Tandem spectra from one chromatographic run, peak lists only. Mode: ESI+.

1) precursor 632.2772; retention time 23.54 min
m/z | I(rel)
:-: | :-:
286.2736 | 999
632.2754 | 619
408.0249 | 48
104.0702 | 32
74.0236 | 32
85.1010 | 29
71.0854 | 22
188.1628 | 20

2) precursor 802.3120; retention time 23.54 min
m/z | I(rel)
:-: | :-:
619.4688 | 999
146.9813 | 438
184.0728 | 343
743.4621 | 254
86.0961 | 202
597.4868 | 76
240.2680 | 52
490.0435 | 50
313.2725 | 41
81.0694 | 33
83.0852 | 31
700.2822 | 28
311.2551 | 27
619.3504 | 27
534.0376 | 23

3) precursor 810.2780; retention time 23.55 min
m/z | I(rel)
:-: | :-:
184.0732 | 999
185.0766 | 107
305.9769 | 67
628.4983 | 56
86.0963 | 53
85.9860 | 46
106.0330 | 42
496.1866 | 42
120.0500 | 38

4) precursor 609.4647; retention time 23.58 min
m/z | I(rel)
:-: | :-:
215.0829 | 999
159.0201 | 290
271.1464 | 170
111.1168 | 38
83.0853 | 37
97.1010 | 30
71.0851 | 26
193.7967 | 26
95.9402 | 22

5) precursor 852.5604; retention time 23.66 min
m/z | I(rel)
:-: | :-:
283.0193 | 999
184.0733 | 814
570.5496 | 158
575.5031 | 149
185.0769 | 120
669.5999 | 66
186.0778 | 45
265.0101 | 42
542.4216 | 41
146.9818 | 41
461.1575 | 37
807.2342 | 36
130.0765 | 35
296.0554 | 34
193.9355 | 33
261.7229 | 32

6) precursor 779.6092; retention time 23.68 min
m/z | I(rel)
:-: | :-:
184.0731 | 999
596.4717 | 636
146.9816 | 472
86.0963 | 185
720.4633 | 167
574.4899 | 118
595.4686 | 92
147.9851 | 29
124.9996 | 24

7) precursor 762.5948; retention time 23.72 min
m/z | I(rel)
:-: | :-:
573.5565 | 999
184.0730 | 726
571.5499 | 400
572.5528 | 271
186.0777 | 56
185.0759 | 48
95.0856 | 38
272.2955 | 31
347.3345 | 29
83.0852 | 28
579.4700 | 28
195.0036 | 27
86.0967 | 25
218.1081 | 24
599.1167 | 24

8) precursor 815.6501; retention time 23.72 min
m/z | I(rel)
:-: | :-:
74.0963 | 999
184.0730 | 840
570.5474 | 262
185.0768 | 54
86.0963 | 45
206.0627 | 28
749.6394 | 27
146.8573 | 26
250.1602 | 26
118.0902 | 24

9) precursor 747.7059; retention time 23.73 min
m/z | I(rel)
:-: | :-:
184.0733 | 999
185.0765 | 281
186.0777 | 217
86.0962 | 42
187.0809 | 25
124.9995 | 21

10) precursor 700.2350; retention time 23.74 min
m/z | I(rel)
:-: | :-:
355.0694 | 999
359.0281 | 355
299.0613 | 306
285.0093 | 262
371.1009 | 178
223.0632 | 173
73.0467 | 153
429.0884 | 143
341.0177 | 108
281.0509 | 108
91.0572 | 68
225.0424 | 64
297.0822 | 54
149.0445 | 52
268.9777 | 52
167.0549 | 34
373.0808 | 33
239.0939 | 30
445.1205 | 25
221.0836 | 21
415.0355 | 20

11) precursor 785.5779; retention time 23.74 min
m/z | I(rel)
:-: | :-:
184.0732 | 999
185.0765 | 331
186.0777 | 230
86.0962 | 46
124.9996 | 30
187.0805 | 27

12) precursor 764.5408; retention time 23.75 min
m/z | I(rel)
:-: | :-:
184.0732 | 999
185.0765 | 138
146.9817 | 131
584.4719 | 109
86.0964 | 76
562.4896 | 37
708.4627 | 27
124.9998 | 22

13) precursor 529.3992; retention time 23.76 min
m/z | I(rel)
:-: | :-:
184.0731 | 999
104.1068 | 686
185.0766 | 240
105.1101 | 157
369.3009 | 65
86.0968 | 59
512.3915 | 45
205.7762 | 28
340.2680 | 28
118.0199 | 25

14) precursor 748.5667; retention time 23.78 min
m/z | I(rel)
:-: | :-:
184.0731 | 999
185.0766 | 350
186.0777 | 318
187.0808 | 88
495.2698 | 59
86.0962 | 53
142.0860 | 32
551.3293 | 28
124.9993 | 26
439.2072 | 24

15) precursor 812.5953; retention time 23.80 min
m/z | I(rel)
:-: | :-:
184.0732 | 999
186.0776 | 367
185.0766 | 360
187.0807 | 85
86.0962 | 70
124.9997 | 28
188.0826 | 20

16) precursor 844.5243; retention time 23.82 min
m/z | I(rel)
:-: | :-:
264.2682 | 999
162.9550 | 289
86.0960 | 164
184.0728 | 158
785.4509 | 139
282.2784 | 99
520.5095 | 95
252.2679 | 89
504.5114 | 60
264.3000 | 52
623.4968 | 41
502.4949 | 39
236.2376 | 36
85.0283 | 28
299.0745 | 27
116.9984 | 25
264.2420 | 21

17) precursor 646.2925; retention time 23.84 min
m/z | I(rel)
:-: | :-:
286.2737 | 999
646.2945 | 25

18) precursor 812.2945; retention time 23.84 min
m/z | I(rel)
:-: | :-:
184.0729 | 999
186.0775 | 378
185.0762 | 318
187.0800 | 100
86.0963 | 81
705.4661 | 66
92.9545 | 65
726.0945 | 62
604.8781 | 61
450.8368 | 59
310.1043 | 59

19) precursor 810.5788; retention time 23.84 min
m/z | I(rel)
:-: | :-:
184.0734 | 999
185.0766 | 343
186.0777 | 274
86.0963 | 60
187.0808 | 49
124.9997 | 31

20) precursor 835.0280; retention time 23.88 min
m/z | I(rel)
:-: | :-:
184.0731 | 999
185.0762 | 204
86.0962 | 161
550.3311 | 146
478.3300 | 95
186.0778 | 88
124.9997 | 52
551.3343 | 33
415.0111 | 25

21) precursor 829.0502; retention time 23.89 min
m/z | I(rel)
:-: | :-:
646.4885 | 999
146.9812 | 435
770.4807 | 238
86.0960 | 219
645.4847 | 201
624.5087 | 153
769.4688 | 44
184.0734 | 41
623.5027 | 40
593.9363 | 34
95.0855 | 32
621.1686 | 29
117.0067 | 29
546.8799 | 27
210.0525 | 23

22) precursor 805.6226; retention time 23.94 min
m/z | I(rel)
:-: | :-:
184.0733 | 999
622.4887 | 182
146.9817 | 161
86.0964 | 84
746.4807 | 46
600.5079 | 41
621.4852 | 28
124.9997 | 26

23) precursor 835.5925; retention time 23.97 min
m/z | I(rel)
:-: | :-:
184.0733 | 999
185.0765 | 312
186.0777 | 208
86.0962 | 56
124.9996 | 33

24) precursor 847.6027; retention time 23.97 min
m/z | I(rel)
:-: | :-:
570.5472 | 999
184.0730 | 184
86.0961 | 75
272.2958 | 71
308.9543 | 59
448.4215 | 53

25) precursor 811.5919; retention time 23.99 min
m/z | I(rel)
:-: | :-:
184.0731 | 999
185.0764 | 328
186.0777 | 232
86.0962 | 49
187.0807 | 31
124.9995 | 27

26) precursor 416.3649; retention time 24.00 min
m/z | I(rel)
:-: | :-:
151.0749 | 999
119.0851 | 909
416.3643 | 615
120.0885 | 493
191.1062 | 396
150.0669 | 299
152.0807 | 169
177.0902 | 73
205.1218 | 57
164.0821 | 51
107.9613 | 47
101.0589 | 46
192.1096 | 39

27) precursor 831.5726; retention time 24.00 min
m/z | I(rel)
:-: | :-:
648.5014 | 999
146.9817 | 717
184.0731 | 559
86.0964 | 285
772.4927 | 223
647.4968 | 178
626.5197 | 172
831.5663 | 159
571.5491 | 93
185.0763 | 53
147.9855 | 46
87.0996 | 40
646.4901 | 40
81.0699 | 26
93.0698 | 22
95.0856 | 22

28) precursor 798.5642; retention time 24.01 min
m/z | I(rel)
:-: | :-:
184.0729 | 999
615.4938 | 537
146.9816 | 297
86.0963 | 185
739.4852 | 173
798.5596 | 155
377.2651 | 93
467.2507 | 91
593.5135 | 55
124.9998 | 32
185.0768 | 28
186.0785 | 24
504.3400 | 22
526.3254 | 22
597.4830 | 22

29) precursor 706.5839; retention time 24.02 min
m/z | I(rel)
:-: | :-:
184.0731 | 999
185.0764 | 364
186.0777 | 323
187.0809 | 35
86.0961 | 34
124.9998 | 21

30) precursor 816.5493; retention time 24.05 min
m/z | I(rel)
:-: | :-:
184.0731 | 999
633.4865 | 913
146.9817 | 474
86.0963 | 243
757.4815 | 216
816.5530 | 102
611.5041 | 65
327.2895 | 64
487.2244 | 26
124.9993 | 25
95.0851 | 23
632.5043 | 22

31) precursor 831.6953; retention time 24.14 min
m/z | I(rel)
:-: | :-:
184.0731 | 999
648.5021 | 286
146.9816 | 180
86.0964 | 103
772.4941 | 63
647.4966 | 51
571.5501 | 46
626.5194 | 34
185.0760 | 29
124.9997 | 26

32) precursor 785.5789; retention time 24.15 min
m/z | I(rel)
:-: | :-:
184.0731 | 999
185.0765 | 326
186.0777 | 222
86.0960 | 43
187.0812 | 29
785.5797 | 25
124.9996 | 24

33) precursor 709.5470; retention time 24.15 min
m/z | I(rel)
:-: | :-:
184.0732 | 999
185.0765 | 388
186.0777 | 333
187.0809 | 45
86.0962 | 40
709.5497 | 23

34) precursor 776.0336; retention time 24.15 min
m/z | I(rel)
:-: | :-:
184.0732 | 999
510.9161 | 174
468.8703 | 133
384.7746 | 108
426.8246 | 105
542.9083 | 98
514.8389 | 92
578.9313 | 73
441.8062 | 70
356.7794 | 60
483.8526 | 57
754.9172 | 47
299.0565 | 42
277.8459 | 41
95.0193 | 41
197.1022 | 39

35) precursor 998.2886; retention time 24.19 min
m/z | I(rel)
:-: | :-:
355.0695 | 999
359.0280 | 625
299.0612 | 385
285.0092 | 341
429.0888 | 203
341.0175 | 144
281.0508 | 123
149.0441 | 109
225.0425 | 106
371.1013 | 101
223.0634 | 92
415.0356 | 67
268.9770 | 64
167.0546 | 56
344.9756 | 44
239.0947 | 43
91.0572 | 37
221.0833 | 36
359.0789 | 35
933.3154 | 23
266.9967 | 22
297.0827 | 22

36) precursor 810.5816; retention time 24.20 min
m/z | I(rel)
:-: | :-:
184.0731 | 999
185.0765 | 295
186.0777 | 184
86.0961 | 48
187.0816 | 36

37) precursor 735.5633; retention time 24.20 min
m/z | I(rel)
:-: | :-:
184.0731 | 999
185.0764 | 332
186.0776 | 267
86.0962 | 43
187.0817 | 26
735.5675 | 21

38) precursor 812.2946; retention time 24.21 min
m/z | I(rel)
:-: | :-:
184.0730 | 999
812.2955 | 257
146.9818 | 123
185.0766 | 122
186.0773 | 108
629.4921 | 90
86.0965 | 75
165.0975 | 52
228.1404 | 50
162.8656 | 46
91.8653 | 41

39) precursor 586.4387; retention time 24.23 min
m/z | I(rel)
:-: | :-:
476.3187 | 999
532.3813 | 584
475.3157 | 507
531.3796 | 144
420.2563 | 127
419.2526 | 97
474.3129 | 79
418.2525 | 36
537.2562 | 22
363.1915 | 22
76.9157 | 22
509.6876 | 21
362.1884 | 21

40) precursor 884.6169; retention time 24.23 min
m/z | I(rel)
:-: | :-:
884.6062 | 999
184.0732 | 473
86.0964 | 22
282.7886 | 14
286.2055 | 12

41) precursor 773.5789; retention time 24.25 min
m/z | I(rel)
:-: | :-:
184.0730 | 999
185.0763 | 324
186.0776 | 263
86.0961 | 43
187.0811 | 43
124.9994 | 30
490.0471 | 21

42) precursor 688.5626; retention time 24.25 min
m/z | I(rel)
:-: | :-:
102.1274 | 999
184.0730 | 167
103.1311 | 87
475.3133 | 57
587.4396 | 51
176.9243 | 43
291.1407 | 42

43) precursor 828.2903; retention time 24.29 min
m/z | I(rel)
:-: | :-:
645.4858 | 999
184.0730 | 570
146.9814 | 353
86.0962 | 236
124.0366 | 180
556.0164 | 137
185.0767 | 105
769.4793 | 105
586.0278 | 94
557.0280 | 89
623.5078 | 69
277.2503 | 55
169.9416 | 42
214.2153 | 41

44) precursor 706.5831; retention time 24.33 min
m/z | I(rel)
:-: | :-:
184.0733 | 999
185.0765 | 254
186.0777 | 207
86.0962 | 37
187.0808 | 28

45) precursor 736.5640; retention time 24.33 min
m/z | I(rel)
:-: | :-:
184.0731 | 999
186.0777 | 512
185.0764 | 444
187.0806 | 124
86.0961 | 50
124.9996 | 24
188.0824 | 24
87.0996 | 22

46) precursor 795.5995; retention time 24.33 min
m/z | I(rel)
:-: | :-:
184.0730 | 999
185.0764 | 222
186.0776 | 105
196.0732 | 97
86.0962 | 50
124.9995 | 33

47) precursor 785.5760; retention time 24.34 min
m/z | I(rel)
:-: | :-:
184.0736 | 999
185.0767 | 342
186.0777 | 243
86.0962 | 52
187.0808 | 29
124.9996 | 28

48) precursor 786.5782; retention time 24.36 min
m/z | I(rel)
:-: | :-:
184.0733 | 999
186.0777 | 455
185.0765 | 428
187.0807 | 101
86.0962 | 70
124.9995 | 35
87.0996 | 27

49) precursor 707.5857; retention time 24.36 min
m/z | I(rel)
:-: | :-:
184.0732 | 999
186.0777 | 425
185.0765 | 412
187.0806 | 110
86.0964 | 45
124.9993 | 25

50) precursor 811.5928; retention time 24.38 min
m/z | I(rel)
:-: | :-:
184.0731 | 999
185.0764 | 330
186.0775 | 219
86.0961 | 63
124.9995 | 44
187.0803 | 24

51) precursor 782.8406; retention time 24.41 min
m/z | I(rel)
:-: | :-:
184.0731 | 999
86.0965 | 347
124.9999 | 121
104.1070 | 29

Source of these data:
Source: Homo sapiens
MS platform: Orbitrap Eclipse
Preparation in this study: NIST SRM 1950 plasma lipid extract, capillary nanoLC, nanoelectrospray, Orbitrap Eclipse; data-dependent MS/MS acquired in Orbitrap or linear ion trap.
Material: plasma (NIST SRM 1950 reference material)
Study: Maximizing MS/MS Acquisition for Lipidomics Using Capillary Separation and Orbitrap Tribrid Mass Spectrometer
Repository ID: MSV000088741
